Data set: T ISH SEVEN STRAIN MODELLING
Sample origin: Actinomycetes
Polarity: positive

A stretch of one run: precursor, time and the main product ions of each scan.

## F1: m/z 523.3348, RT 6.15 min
# Ion m/z	Intensity
410.251	1.00
523.331	0.64
411.255	0.37
184.071	0.36
520.334	0.14
392.238	0.13
121.064	0.11
104.104	0.10
173.093	0.10
445.278	0.09
282.216	0.08
182.020	0.08
389.209	0.08
459.826	0.07

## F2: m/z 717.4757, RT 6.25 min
# Ion m/z	Intensity
717.479	1.00
715.449	0.08
713.445	0.06
714.443	0.06
203.183	0.06
107.087	0.06
185.042	0.06
419.211	0.06
144.101	0.05
421.278	0.05
340.204	0.05
309.270	0.05
310.296	0.05
169.008	0.05

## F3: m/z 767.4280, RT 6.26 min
# Ion m/z	Intensity
226.118	1.00
102.056	0.47
398.289	0.43
136.076	0.39
268.263	0.26
389.183	0.26
309.182	0.24
370.297	0.24
368.276	0.16
264.136	0.14
115.087	0.14
146.114	0.13
510.335	0.13
231.102	0.12

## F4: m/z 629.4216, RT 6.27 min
# Ion m/z	Intensity
629.419	1.00
627.401	0.12
130.977	0.08
403.189	0.07
177.168	0.07
626.052	0.06
165.087	0.06
174.055	0.06
136.071	0.06
138.047	0.06
187.074	0.06
141.087	0.06
295.225	0.06
226.113	0.06

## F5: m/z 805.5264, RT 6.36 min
# Ion m/z	Intensity
805.527	1.00
307.261	0.08
226.118	0.07
177.099	0.05
136.074	0.04
170.953	0.03
132.100	0.03
159.069	0.03
311.176	0.03
176.100	0.03
166.084	0.03
385.176	0.03
315.101	0.03
200.136	0.03

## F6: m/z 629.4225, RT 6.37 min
# Ion m/z	Intensity
629.420	1.00
307.260	0.25
627.405	0.11
626.396	0.08
135.119	0.06
155.079	0.05
251.063	0.05
392.224	0.05
521.295	0.04
360.984	0.04
237.937	0.04
368.252	0.04
254.935	0.04
222.093	0.04

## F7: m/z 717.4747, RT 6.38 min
# Ion m/z	Intensity
717.478	1.00
356.241	0.05
308.268	0.05
227.175	0.04
366.243	0.03
307.261	0.03
385.173	0.03
95.088	0.02
131.049	0.02
200.184	0.02
177.103	0.02
291.198	0.02
199.135	0.02
229.016	0.02

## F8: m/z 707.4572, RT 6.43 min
# Ion m/z	Intensity
707.452	1.00
704.457	0.28
356.118	0.22
705.444	0.14
323.263	0.12
703.447	0.11
227.203	0.10
365.212	0.08
433.146	0.08
116.072	0.08
105.033	0.07
321.129	0.07
185.119	0.07
145.095	0.07

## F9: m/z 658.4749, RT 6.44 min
# Ion m/z	Intensity
227.199	1.00
263.138	0.20
228.203	0.13
383.198	0.10
268.261	0.09
264.142	0.08
239.146	0.06
175.042	0.06
176.980	0.05
446.285	0.05
287.279	0.05
293.037	0.05
146.123	0.04
186.124	0.04

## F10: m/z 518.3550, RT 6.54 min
# Ion m/z	Intensity
518.357	1.00
137.066	0.21
138.072	0.02
107.971	0.02
500.348	0.02
177.167	0.02
248.097	0.02
240.973	0.01
391.263	0.01
389.327	0.01
501.341	0.01
125.135	0.01
205.198	0.01
246.131	0.01

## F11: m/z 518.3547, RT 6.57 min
# Ion m/z	Intensity
518.357	1.00
137.067	0.18
500.347	0.04
138.070	0.03
421.303	0.02
123.117	0.02
376.277	0.02
404.265	0.02
249.084	0.02
420.301	0.02
193.125	0.02
116.055	0.02
376.311	0.02
146.116	0.02

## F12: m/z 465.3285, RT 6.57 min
# Ion m/z	Intensity
463.302	1.00
352.245	0.35
353.252	0.10
199.151	0.08
227.174	0.08
313.159	0.07
161.018	0.07
261.069	0.07
249.118	0.06
389.924	0.06
163.001	0.06
181.033	0.06
346.235	0.06
139.084	0.05

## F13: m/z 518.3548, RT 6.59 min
# Ion m/z	Intensity
518.357	1.00
137.068	0.36
138.072	0.04
248.096	0.03
150.080	0.03
124.082	0.03
241.257	0.02
500.348	0.02
124.120	0.02
195.051	0.02
419.201	0.02
164.931	0.02
158.097	0.02
253.103	0.02

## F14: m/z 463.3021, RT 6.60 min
# Ion m/z	Intensity
463.303	1.00
366.256	0.06
337.159	0.06
156.073	0.04
352.246	0.03
163.109	0.03
379.139	0.03
342.205	0.03
377.188	0.03
188.093	0.02
323.026	0.02
127.038	0.02
229.192	0.02
364.194	0.02

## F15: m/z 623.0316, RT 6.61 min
# Ion m/z	Intensity
540.006	1.00
623.031	0.86
477.989	0.39
558.018	0.33
475.993	0.24
455.986	0.23
393.971	0.21
413.976	0.14
415.974	0.14
331.952	0.12
541.007	0.12
351.959	0.08
289.942	0.07
457.984	0.07

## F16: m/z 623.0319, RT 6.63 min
# Ion m/z	Intensity
540.006	1.00
623.032	0.85
477.989	0.42
558.015	0.37
475.993	0.28
393.970	0.24
455.988	0.23
413.976	0.15
415.971	0.15
331.954	0.14
541.011	0.11
289.945	0.10
351.960	0.09
353.955	0.06

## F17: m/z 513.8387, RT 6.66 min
# Ion m/z	Intensity
342.225	1.00
201.124	0.55
199.179	0.51
227.174	0.48
314.232	0.46
212.200	0.36
455.311	0.34
102.054	0.33
328.189	0.30
132.101	0.26
441.272	0.26
324.216	0.22
245.185	0.21
185.163	0.19

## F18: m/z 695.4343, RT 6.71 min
# Ion m/z	Intensity
695.435	1.00
693.471	0.11
117.095	0.03
307.075	0.03
305.227	0.03
174.131	0.03
243.058	0.02
107.088	0.02
633.456	0.02
499.036	0.02
361.155	0.02
338.172	0.02
271.115	0.02
655.403	0.02

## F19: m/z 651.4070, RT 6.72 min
# Ion m/z	Intensity
651.405	1.00
649.449	0.22
325.272	0.03
625.025	0.02
282.287	0.02
221.067	0.02
406.243	0.02
227.180	0.02
137.105	0.02
171.107	0.02
210.077	0.02
323.293	0.01
350.306	0.01
382.898	0.01

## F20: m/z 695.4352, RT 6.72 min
# Ion m/z	Intensity
695.435	1.00
693.472	0.23
304.236	0.09
325.274	0.08
349.276	0.08
96.922	0.08
158.018	0.08
224.903	0.07
463.244	0.07
136.078	0.07
142.023	0.06
338.216	0.06
345.059	0.06
146.116	0.06

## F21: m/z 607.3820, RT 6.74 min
# Ion m/z	Intensity
607.382	1.00
605.424	0.30
283.269	0.05
241.053	0.03
191.111	0.03
393.225	0.03
169.083	0.03
235.147	0.03
303.159	0.03
144.079	0.03
107.089	0.03
147.079	0.02
255.177	0.02
271.091	0.02

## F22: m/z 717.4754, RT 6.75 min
# Ion m/z	Intensity
717.473	1.00
246.102	0.05
110.103	0.05
130.063	0.04
672.467	0.04
325.137	0.04
327.277	0.04
226.118	0.04
480.111	0.04
326.285	0.03
715.462	0.03
221.070	0.03
137.023	0.03
156.146	0.03

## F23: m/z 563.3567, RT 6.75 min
# Ion m/z	Intensity
563.355	1.00
561.395	0.95
287.151	0.06
162.018	0.06
100.077	0.05
217.968	0.05
203.045	0.05
219.045	0.05
271.146	0.05
365.108	0.05
448.120	0.05
267.123	0.05
302.847	0.05
303.240	0.05

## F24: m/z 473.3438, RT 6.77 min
# Ion m/z	Intensity
473.345	1.00
251.047	0.03
119.084	0.03
471.227	0.03
125.099	0.02
349.150	0.02
342.272	0.02
173.128	0.02
353.956	0.02
227.135	0.02
203.089	0.02
401.184	0.02
117.087	0.02
293.204	0.02

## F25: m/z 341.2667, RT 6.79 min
# Ion m/z	Intensity
341.269	1.00
114.127	0.07
109.102	0.07
105.034	0.06
149.130	0.06
313.259	0.05
97.100	0.05
157.083	0.05
165.019	0.05
145.086	0.05
322.161	0.04
178.128	0.04
214.070	0.04
287.135	0.04

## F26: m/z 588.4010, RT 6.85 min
# Ion m/z	Intensity
279.135	1.00
586.411	0.20
585.403	0.19
135.116	0.13
282.272	0.10
280.139	0.10
139.154	0.09
233.132	0.08
211.075	0.08
310.274	0.08
127.086	0.08
137.039	0.07
280.255	0.07
182.084	0.07

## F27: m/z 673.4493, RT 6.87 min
# Ion m/z	Intensity
673.445	1.00
131.090	0.09
137.048	0.07
501.319	0.07
352.243	0.07
426.963	0.07
206.108	0.06
402.215	0.06
257.178	0.06
385.206	0.06
145.098	0.06
263.059	0.06
247.246	0.06
325.169	0.06

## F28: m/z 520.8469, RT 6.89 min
# Ion m/z	Intensity
356.244	1.00
201.123	0.65
199.180	0.59
227.175	0.51
328.186	0.47
226.215	0.41
102.055	0.36
328.248	0.34
441.266	0.30
469.327	0.30
132.101	0.24
215.102	0.21
229.117	0.20
185.165	0.20

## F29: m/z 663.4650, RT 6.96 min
# Ion m/z	Intensity
663.467	1.00
622.032	0.50
345.244	0.08
215.128	0.07
661.518	0.07
301.009	0.07
240.233	0.07
225.150	0.06
405.284	0.06
342.977	0.06
540.004	0.06
412.148	0.06
294.892	0.05
221.972	0.05

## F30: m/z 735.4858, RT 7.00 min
# Ion m/z	Intensity
735.483	1.00
321.242	0.04
256.237	0.03
278.215	0.03
733.502	0.03
377.265	0.02
617.351	0.02
132.103	0.02
255.231	0.02
501.243	0.02
120.066	0.02
555.328	0.02
376.258	0.02
551.403	0.02

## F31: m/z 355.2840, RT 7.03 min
# Ion m/z	Intensity
355.280	1.00
215.182	0.11
97.100	0.11
230.141	0.09
214.220	0.09
270.122	0.08
159.118	0.08
265.084	0.08
238.027	0.07
295.121	0.07
239.026	0.06
281.060	0.06
133.060	0.06
165.016	0.06

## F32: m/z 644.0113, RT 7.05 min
# Ion m/z	Intensity
255.232	1.00
256.236	0.16
642.472	0.04

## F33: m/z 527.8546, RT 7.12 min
# Ion m/z	Intensity
201.122	1.00
370.259	0.93
227.175	0.90
199.179	0.78
441.271	0.56
240.231	0.55
102.055	0.49
328.185	0.46
483.341	0.41
185.163	0.40
229.118	0.40
245.187	0.34
132.102	0.32
342.265	0.29

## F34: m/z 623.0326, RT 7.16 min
# Ion m/z	Intensity
540.006	1.00
623.031	0.76
477.990	0.38
558.015	0.31
393.968	0.28
475.994	0.25
455.987	0.23
415.971	0.16
413.977	0.14
331.954	0.12
541.010	0.12
351.960	0.10
289.943	0.08
457.980	0.06

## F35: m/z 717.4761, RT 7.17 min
# Ion m/z	Intensity
717.476	1.00
282.250	0.03
155.060	0.03
459.365	0.03
276.137	0.03
243.062	0.02
117.066	0.02
280.131	0.02
95.081	0.02
272.198	0.02
305.244	0.02
488.838	0.02
502.347	0.02
223.164	0.02

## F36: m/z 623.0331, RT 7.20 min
# Ion m/z	Intensity
540.006	1.00
623.032	0.86
477.990	0.41
558.017	0.35
393.970	0.29
475.994	0.29
455.987	0.24
413.976	0.17
415.973	0.16
281.248	0.15
541.008	0.14
331.952	0.10
351.961	0.08
289.944	0.08

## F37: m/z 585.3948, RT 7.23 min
# Ion m/z	Intensity
585.393	1.00
159.116	0.04
558.020	0.04
249.988	0.04
305.232	0.04
549.344	0.03
155.084	0.03
304.945	0.03
536.251	0.03
393.321	0.03
567.299	0.03
328.232	0.03
135.116	0.03
131.081	0.03

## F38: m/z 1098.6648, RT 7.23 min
# Ion m/z	Intensity
498.268	1.00
1098.662	0.53
558.286	0.44
742.467	0.24
559.283	0.21
743.442	0.19
622.022	0.19
365.251	0.18
387.241	0.17
914.458	0.16
304.122	0.16
540.270	0.16
915.477	0.16
1081.647	0.15

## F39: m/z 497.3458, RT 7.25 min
# Ion m/z	Intensity
497.346	1.00
154.160	0.09
494.318	0.08
294.167	0.08
323.156	0.07
124.997	0.07
225.189	0.07
161.094	0.07
495.272	0.07
243.047	0.07
217.144	0.06
307.207	0.06
111.052	0.05
181.989	0.05

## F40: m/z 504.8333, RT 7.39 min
# Ion m/z	Intensity
227.175	1.00
199.180	0.95
201.122	0.72
342.203	0.48
328.186	0.45
229.116	0.44
324.215	0.43
195.174	0.42
342.224	0.36
185.165	0.29
102.054	0.26
441.270	0.24
215.103	0.20
245.188	0.19

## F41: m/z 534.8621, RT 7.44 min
# Ion m/z	Intensity
370.258	1.00
146.117	0.67
199.180	0.60
227.174	0.55
201.122	0.52
240.233	0.46
328.187	0.37
441.271	0.36
102.054	0.32
342.265	0.28
483.342	0.25
371.263	0.23
259.203	0.23
229.120	0.19

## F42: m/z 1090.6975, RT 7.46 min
# Ion m/z	Intensity
1090.698	1.00
721.442	0.51
832.501	0.31
722.449	0.23
760.522	0.21
391.264	0.20
833.505	0.18
463.252	0.15
281.181	0.07
562.320	0.06
689.476	0.06
761.527	0.05
634.298	0.05
834.506	0.05

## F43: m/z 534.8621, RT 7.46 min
# Ion m/z	Intensity
227.175	1.00
199.182	0.86
328.185	0.86
370.261	0.83
146.117	0.80
201.124	0.53
441.266	0.42
483.347	0.36
213.156	0.31
240.230	0.30
215.101	0.29
342.268	0.24
283.263	0.23
342.202	0.21

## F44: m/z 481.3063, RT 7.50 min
# Ion m/z	Intensity
283.264	1.00
479.336	0.93
481.309	0.38
284.269	0.18
377.212	0.08
97.100	0.05
95.088	0.05
155.068	0.04
175.101	0.04
133.087	0.04

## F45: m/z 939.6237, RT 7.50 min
# Ion m/z	Intensity
939.620	1.00
284.266	0.16
283.262	0.16
285.274	0.03
325.271	0.02
379.276	0.02
203.088	0.02
134.085	0.02
243.168	0.02
309.193	0.02
100.050	0.01
328.300	0.01
102.058	0.01
229.142	0.01

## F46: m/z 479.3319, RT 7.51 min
# Ion m/z	Intensity
283.260	1.00
284.271	0.13
397.339	0.10
365.168	0.05
173.129	0.05
165.063	0.05
381.269	0.05
476.422	0.05
218.051	0.04
380.320	0.04

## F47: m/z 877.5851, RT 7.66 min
# Ion m/z	Intensity
877.585	1.00
309.278	0.06
310.283	0.05
311.285	0.02
133.086	0.01

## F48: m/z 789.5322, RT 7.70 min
# Ion m/z	Intensity
789.535	1.00
310.283	0.04
309.281	0.03
311.288	0.01

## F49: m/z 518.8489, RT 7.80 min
# Ion m/z	Intensity
309.278	1.00
227.175	0.25
199.180	0.24
310.282	0.17
201.122	0.16
352.247	0.14
328.186	0.13
229.118	0.12
441.271	0.10
370.258	0.10
342.201	0.09
102.055	0.07
245.186	0.07
185.163	0.05

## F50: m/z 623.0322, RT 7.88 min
# Ion m/z	Intensity
540.006	1.00
623.032	0.87
477.988	0.36
558.016	0.35
475.993	0.23
393.972	0.23
455.987	0.19
413.976	0.17
415.971	0.14
331.953	0.14
541.007	0.13
351.960	0.07
289.942	0.06
353.957	0.06

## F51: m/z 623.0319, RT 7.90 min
# Ion m/z	Intensity
540.005	1.00
623.032	0.88
477.990	0.39
558.015	0.33
475.995	0.25
455.987	0.24
393.970	0.23
413.975	0.19
331.953	0.16
415.973	0.14
541.006	0.13
351.957	0.10
297.276	0.08
289.946	0.07

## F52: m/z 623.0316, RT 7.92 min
# Ion m/z	Intensity
540.006	1.00
623.030	0.93
477.989	0.40
558.015	0.35
475.994	0.29
455.987	0.22
393.971	0.22
415.973	0.16
413.976	0.15
331.953	0.13
297.278	0.13
541.011	0.12
289.944	0.08
287.946	0.07

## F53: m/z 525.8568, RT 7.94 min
# Ion m/z	Intensity
227.173	1.00
199.179	0.92
229.118	0.89
201.123	0.69
352.249	0.68
342.203	0.61
245.189	0.53
455.290	0.49
132.101	0.37
228.179	0.36
523.354	0.35
473.292	0.34
342.261	0.33
223.202	0.33

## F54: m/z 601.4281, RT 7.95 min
# Ion m/z	Intensity
601.429	1.00
297.283	0.02
207.986	0.02
261.130	0.02
425.394	0.02
221.093	0.02
311.137	0.02
261.231	0.02
311.298	0.02
298.287	0.02
259.128	0.02
313.092	0.02
599.430	0.02
436.809	0.02

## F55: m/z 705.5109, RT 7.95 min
# Ion m/z	Intensity
705.513	1.00
703.463	0.30
309.276	0.26
702.482	0.11
702.400	0.07
528.126	0.06
326.188	0.05
184.887	0.05
175.140	0.05
349.306	0.05
207.131	0.05
187.096	0.05
156.987	0.05
209.148	0.05

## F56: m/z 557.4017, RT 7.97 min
# Ion m/z	Intensity
557.401	1.00
311.293	0.17
256.261	0.08
99.077	0.05
156.083	0.04
242.102	0.04
271.068	0.04
150.076	0.04
177.112	0.04
353.246	0.04
555.404	0.04
398.308	0.03
219.173	0.03
225.060	0.03

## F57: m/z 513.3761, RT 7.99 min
# Ion m/z	Intensity
513.377	1.00
311.294	0.16
510.387	0.09
128.059	0.06
309.275	0.06
309.226	0.06
283.266	0.05
464.815	0.05
201.135	0.05
241.140	0.05
182.098	0.05
150.952	0.05
173.098	0.05
196.945	0.05

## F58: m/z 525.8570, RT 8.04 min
# Ion m/z	Intensity
227.175	1.00
199.179	0.65
229.118	0.43
185.162	0.38
243.133	0.37
366.263	0.33
328.184	0.31
201.120	0.30
215.138	0.29
342.201	0.24
370.258	0.21
441.267	0.20
384.269	0.20
133.085	0.20

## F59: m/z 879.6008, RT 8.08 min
# Ion m/z	Intensity
879.601	1.00
311.292	0.06
312.294	0.04
313.300	0.02
397.327	0.01
283.262	0.01
877.590	0.01
309.282	0.01
347.051	0.01
254.092	0.01
314.301	0.01
145.063	0.01
376.172	0.01
732.515	0.01

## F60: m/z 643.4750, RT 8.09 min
# Ion m/z	Intensity
643.475	1.00
641.426	0.70
309.279	0.03
